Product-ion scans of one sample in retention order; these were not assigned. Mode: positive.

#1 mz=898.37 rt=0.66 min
80.9479 4%; 90.9764 29%; 158.9640 45%; 204.9575 5%; 216.9226 40%; 218.9194 12%; 226.9515 100%; 227.9554 4%; 272.9445 14%; 352.8965 5%; 362.9253 6%

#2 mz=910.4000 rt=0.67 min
90.9763 24%; 158.9640 39%; 216.9221 5%; 226.9514 100%; 227.9550 9%; 228.9556 18%

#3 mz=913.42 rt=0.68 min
90.9763 26%; 158.9639 33%; 226.9514 100%; 288.9221 9%; 294.9391 4%; 306.8945 11%; 307.8932 5%; 362.9261 17%; 430.9151 8%; 442.8691 5%

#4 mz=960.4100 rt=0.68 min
90.9765 14%; 158.9643 30%; 226.9517 100%; 288.9226 6%

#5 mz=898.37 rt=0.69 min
90.9764 17%; 158.9642 34%; 216.9228 36%; 218.9198 12%; 226.9516 100%; 362.9263 7%

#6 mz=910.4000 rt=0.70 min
90.9764 24%; 158.9641 37%; 160.9687 4%; 216.9230 4%; 226.9516 100%; 227.9552 9%; 228.9557 24%; 288.9226 7%

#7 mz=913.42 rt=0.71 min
90.9764 34%; 104.0513 5%; 115.8853 5%; 140.8763 5%; 147.8284 5%; 158.9640 32%; 197.1460 5%; 201.0731 5%; 216.9224 11%; 216.9719 5%; 220.9347 30%; 226.9515 100%; 248.2387 6%; 250.2551 5%; 288.9221 47%; 306.8947 5%; 323.8965 6%; 356.7864 5%; 358.6988 5%; 362.9258 12%; 372.9305 5%; 375.6773 5%; 430.9131 10%; 627.6805 5%; 634.8096 5%; 717.9584 5%; 723.6070 6%; 830.2535 6%

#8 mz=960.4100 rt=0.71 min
90.9765 30%; 152.0184 6%; 158.9642 34%; 186.1265 5%; 216.9232 7%; 218.9201 5%; 220.9348 32%; 226.9518 76%; 272.9453 4%; 278.8936 12%; 280.8908 4%; 280.8959 5%; 288.9224 100%; 352.8983 4%; 424.8976 4%; 597.3623 4%

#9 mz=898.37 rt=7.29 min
412.1415 5%; 414.1573 59%; 415.1607 14%; 427.1807 6%; 479.2092 100%; 480.2118 27%; 896.7543 7%; 898.3712 59%

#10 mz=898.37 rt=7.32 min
414.1573 53%; 415.1606 10%; 479.2092 100%; 480.2124 24%; 898.3719 53%

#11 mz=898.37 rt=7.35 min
412.1413 4%; 414.1572 53%; 415.1606 10%; 479.2090 100%; 480.2122 23%; 743.2766 4%; 898.3715 56%

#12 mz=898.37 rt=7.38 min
279.0794 5%; 414.1570 59%; 415.1613 12%; 479.2086 100%; 480.2119 25%; 743.2749 5%; 896.7581 6%; 898.3712 54%

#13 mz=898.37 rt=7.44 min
172.1126 9%; 182.8367 5%; 184.0432 5%; 278.0968 6%; 279.0798 13%; 285.1070 11%; 286.1099 6%; 336.2506 5%; 338.2677 9%; 360.1027 7%; 371.1507 21%; 413.2022 6%; 414.1582 5%; 415.1416 6%; 427.1807 11%; 479.2086 100%; 480.2141 8%; 855.3634 30%; 896.7585 14%

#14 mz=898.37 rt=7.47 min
172.1127 10%; 276.0684 5%; 279.0802 12%; 285.1068 9%; 286.1103 7%; 302.1337 5%; 360.1031 5%; 371.1516 30%; 414.1580 7%; 415.2126 5%; 427.1814 5%; 479.2091 100%; 480.2131 9%; 700.2720 8%; 781.7895 5%; 855.3654 41%; 856.3688 5%; 896.7612 23%; 898.3721 5%

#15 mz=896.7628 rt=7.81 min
108.9059 8%; 172.1124 40%; 184.0429 12%; 235.0907 8%; 244.2946 7%; 279.0794 31%; 280.0853 14%; 285.1059 29%; 286.1089 7%; 314.3521 8%; 358.0661 7%; 360.1030 19%; 427.1799 31%; 429.1570 81%; 430.1613 15%; 463.1794 17%; 464.1848 24%; 465.1921 32%; 466.1960 16%; 479.2109 10%; 695.0176 8%; 774.8362 10%; 783.1077 7%; 793.6756 8%; 810.8950 8%; 848.8560 14%; 849.8542 8%; 896.7628 100%

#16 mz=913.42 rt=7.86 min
167.0552 4%; 170.0965 5%; 172.1121 26%; 184.0429 13%; 235.0903 7%; 279.0800 40%; 280.0834 9%; 285.1057 22%; 286.1105 6%; 296.1153 19%; 297.1176 8%; 302.1334 4%; 371.1507 7%; 393.1600 7%; 397.1795 5%; 414.2078 5%; 427.1402 7%; 428.1728 8%; 429.1567 87%; 430.1597 19%; 479.2087 100%; 480.2117 28%; 493.1863 4%; 687.2102 4%; 911.8185 6%

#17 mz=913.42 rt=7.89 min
172.1123 45%; 184.0429 29%; 211.0177 9%; 231.0594 10%; 235.0909 14%; 267.0966 8%; 279.0801 60%; 280.0846 8%; 285.1058 40%; 296.1074 9%; 393.1598 8%; 397.1823 15%; 426.1580 8%; 428.1728 100%; 429.1553 60%; 429.1773 16%; 430.1614 13%; 441.1976 9%; 463.1773 64%; 464.1823 14%; 479.2096 62%; 480.2122 83%; 481.2173 26%; 726.2497 7%; 850.3495 7%; 885.3959 28%; 886.3958 15%; 911.8251 18%

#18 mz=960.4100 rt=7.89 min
147.1211 9%; 170.0970 8%; 172.1125 91%; 183.0591 22%; 184.0431 70%; 188.1439 10%; 211.0176 10%; 226.1232 22%; 231.0593 10%; 235.0906 11%; 238.0650 10%; 263.0858 7%; 267.0953 12%; 279.0803 100%; 285.1063 68%; 296.1070 35%; 302.1332 9%; 360.1021 13%; 364.1125 9%; 381.1384 9%; 432.1753 10%; 449.2016 9%; 453.1958 14%; 477.1966 14%; 894.7699 13%; 895.7712 11%; 896.7707 8%; 908.8228 9%

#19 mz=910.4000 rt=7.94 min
75.0892 8%; 95.9852 6%; 115.8634 6%; 172.1118 25%; 184.0424 19%; 217.1160 7%; 279.0802 28%; 285.1056 23%; 286.1092 11%; 329.9033 6%; 359.8579 6%; 393.1592 9%; 440.1360 43%; 463.1773 100%; 464.1805 35%; 534.2518 6%; 622.0610 6%; 710.3087 11%; 712.1108 6%; 736.2867 9%; 777.8285 12%; 792.8235 6%; 809.3780 9%; 810.3786 11%; 880.3517 6%; 882.3462 9%; 908.3315 22%; 908.8232 50%

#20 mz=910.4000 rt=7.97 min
172.1120 6%; 184.0427 6%; 279.0795 11%; 285.1061 7%; 414.1566 7%; 415.1408 7%; 438.1580 5%; 440.1366 32%; 440.1726 5%; 441.1378 8%; 463.1771 100%; 464.1808 37%; 465.1787 5%; 468.1676 6%; 482.2183 5%; 712.2334 4%; 880.3636 8%; 881.3669 8%; 908.3099 18%; 908.8229 15%

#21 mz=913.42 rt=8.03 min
86.0962 4%; 91.0579 12%; 147.1208 35%; 170.0965 5%; 172.1121 45%; 173.1153 5%; 184.0427 39%; 201.0771 6%; 211.0171 5%; 228.0516 6%; 231.0586 12%; 267.0951 8%; 279.0799 46%; 280.0839 7%; 285.1056 100%; 286.1091 18%; 293.0956 8%; 294.0995 4%; 296.1144 87%; 297.1183 14%; 302.1320 23%; 303.1353 4%; 312.1164 6%; 313.1408 9%; 410.1932 8%; 441.1951 8%; 476.2401 6%

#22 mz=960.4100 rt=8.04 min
91.0580 9%; 147.1209 29%; 172.1122 47%; 184.0428 33%; 231.0589 10%; 267.0953 7%; 279.0801 33%; 285.1059 100%; 286.1092 14%; 296.1144 91%; 297.1176 10%; 302.1323 30%; 313.1409 12%; 371.1509 7%; 410.1936 18%; 429.1567 12%; 430.1602 10%; 432.1755 18%; 441.1956 17%; 463.1774 40%; 464.1811 10%; 476.2406 11%; 523.1986 21%; 524.2018 9%; 526.2175 9%; 673.3139 14%; 674.3186 7%; 958.3644 9%

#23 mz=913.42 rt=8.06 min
86.0962 4%; 91.0579 13%; 147.1207 40%; 170.0965 5%; 172.1121 39%; 173.1153 6%; 184.0426 38%; 201.0771 6%; 228.0516 5%; 231.0585 13%; 267.0949 6%; 279.0798 39%; 280.0837 7%; 285.1055 100%; 286.1089 21%; 287.1002 4%; 293.0954 31%; 294.0992 10%; 296.1140 69%; 297.1179 11%; 302.1319 23%; 303.1353 5%; 312.1162 6%; 313.1405 7%; 410.1931 7%; 441.1950 6%; 476.2400 6%

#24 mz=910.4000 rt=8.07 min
86.0962 4%; 91.0578 9%; 144.1019 5%; 147.1207 31%; 172.1121 34%; 173.1153 5%; 184.0426 34%; 201.0772 5%; 225.0328 8%; 231.0586 12%; 267.0949 5%; 279.0797 37%; 280.0837 6%; 283.1442 4%; 285.1056 100%; 286.1090 19%; 293.0954 98%; 294.0992 18%; 302.1320 25%; 303.1357 5%; 310.1219 10%; 312.1162 6%; 407.1743 11%; 441.1950 6%; 476.2400 6%

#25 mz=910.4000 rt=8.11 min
91.0582 14%; 127.1212 6%; 147.1207 26%; 172.1121 33%; 184.0426 35%; 225.0331 5%; 231.0593 12%; 243.1135 5%; 267.0960 7%; 279.0797 29%; 283.1447 8%; 285.1056 100%; 286.1098 9%; 293.0952 84%; 294.0997 6%; 302.1321 26%; 310.1227 10%; 312.1185 7%; 407.1749 10%; 442.5419 5%; 444.2031 5%; 463.1776 10%; 476.2400 9%; 536.5027 5%; 760.6024 5%; 855.2756 7%; 880.3492 5%; 908.3548 7%

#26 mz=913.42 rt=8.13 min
91.0581 8%; 147.1208 27%; 172.1122 30%; 173.1160 7%; 184.0428 27%; 231.0589 8%; 267.0957 7%; 279.0801 27%; 280.0841 6%; 285.1056 72%; 286.1094 26%; 293.0954 43%; 294.0991 23%; 296.1159 15%; 302.1324 15%; 371.1515 11%; 408.1801 6%; 414.1586 9%; 415.1635 31%; 443.1593 7%; 463.1772 100%; 464.1832 41%; 476.2417 7%; 839.3317 9%; 864.3329 11%; 883.3442 27%; 884.3489 8%; 911.8179 8%

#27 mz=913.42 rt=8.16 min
91.0579 10%; 147.1208 31%; 172.1121 39%; 184.0427 40%; 231.0587 11%; 267.0952 7%; 279.0798 47%; 280.0836 10%; 285.1057 91%; 286.1092 24%; 293.0955 58%; 294.0992 27%; 296.1148 43%; 302.1321 22%; 371.1512 11%; 414.1568 11%; 415.1630 47%; 416.1671 9%; 443.1575 8%; 463.1774 100%; 464.1828 91%; 465.1881 20%; 840.3380 8%; 864.3286 8%; 865.3339 10%; 883.3450 24%; 884.3506 25%; 885.3519 11%

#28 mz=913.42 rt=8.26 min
91.0574 14%; 147.1208 30%; 172.1120 46%; 184.0428 41%; 231.0585 15%; 279.0800 55%; 285.1057 85%; 286.1088 23%; 293.0956 23%; 296.1157 43%; 302.1324 18%; 334.0982 28%; 447.1829 20%; 463.1769 16%; 594.9354 20%; 597.2908 34%; 603.1814 97%; 604.1868 100%; 605.1862 29%; 607.2747 69%; 608.2792 29%; 638.2267 14%; 639.2327 18%; 720.3578 18%; 876.3576 47%; 877.3622 56%; 878.3645 29%; 911.8225 36%

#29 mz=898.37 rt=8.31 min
170.0966 5%; 172.1122 45%; 184.0428 5%; 231.0588 7%; 285.1058 9%; 359.1173 14%; 360.1015 31%; 361.1048 5%; 427.1800 100%; 428.1833 22%; 444.2066 6%; 541.2590 18%; 542.2620 5%; 643.3061 6%

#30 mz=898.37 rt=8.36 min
170.0966 4%; 172.1123 43%; 173.1156 5%; 184.0429 5%; 231.0588 7%; 285.1058 9%; 359.1175 13%; 360.1015 33%; 361.1052 5%; 427.1801 100%; 428.1837 21%; 442.1997 6%; 444.2069 6%; 541.2593 20%; 542.2626 5%; 643.3062 7%; 896.7661 7%

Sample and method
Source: Cyanobacteria
MS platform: LTQ Orbitrap Elite
Study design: High-resolution MS2 and MS3 fragmentation experiments on the cyanobacterial natural product toronamide, acquired in targeted and data-dependent modes with HCD and CID. The runs compare acquisition methods rather than biological conditions.
Preparation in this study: LTQ Orbitrap Elite, high-resolution Orbitrap readout; targeted and DDA MS2 and MS3 with HCD and CID fragmentation.
Sample: run type: standard; material: toronamide; method: targeted MS2
Study: Toronamide high-resolution MS2 and MS3
